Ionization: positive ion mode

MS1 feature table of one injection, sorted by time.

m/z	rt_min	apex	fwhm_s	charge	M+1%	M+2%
761.596	16.95	5.0e1	3	-	-	-
720.721	16.95	4.6e1	4	-	-	-
637.568	16.96	1.6e2	9	-	-	-
425.381	16.96	1.0e2	4	-	-	-
526.530	16.96	9.0e1	4	-	-	-
550.190	16.96	7.7e1	3	-	-	-
540.167	16.96	7.4e1	4	-	-	-
291.259	16.96	4.6e1	5	-	-	-
613.530	16.97	1.7e2	4	-	-	-
662.617	16.97	1.6e2	3	-	-	-
441.381	16.97	1.4e2	3	-	-	-
654.572	16.97	1.2e2	5	-	-	-
369.322	16.97	7.2e1	3	-	-	-
354.286	16.97	6.7e1	6	-	-	-
498.503	16.97	6.1e1	3	-	-	-
456.422	16.97	5.9e1	6	-	-	-
790.606	16.97	5.1e1	4	-	-	-
995.854	16.97	4.6e1	4	-	-	-
575.519	16.98	1.4e2	4	-	-	-
667.561	16.98	1.2e2	9	-	-	-
553.455	16.98	1.1e2	7	-	-	-
525.426	16.98	1.0e2	5	-	-	-
746.592	16.98	9.1e1	5	-	-	-
217.107	16.98	6.5e1	20	-	-	-
313.235	16.98	5.3e1	5	-	-	-
1017.874	16.98	3.7e1	4	-	-	-
542.449	16.99	1.6e2	9	-	-	-
586.498	17.00	1.6e2	5	-	-	-
492.439	17.00	1.3e2	6	-	-	-
502.416	17.00	8.3e1	3	-	-	-
403.301	17.01	8.7e1	6	-	-	-
789.476	17.01	8.6e1	3	-	-	-
411.368	17.01	7.3e1	3	-	-	-
474.383	17.01	6.9e1	9	-	-	-
640.563	17.02	1.5e2	5	-	-	-
394.336	17.02	7.3e1	6	-	-	-
458.369	17.02	4.8e1	4	-	-	-
511.494	17.03	1.0e2	9	-	-	-
704.224	17.03	9.4e1	2	-	-	-
790.611	17.03	9.2e1	18	-	-	-
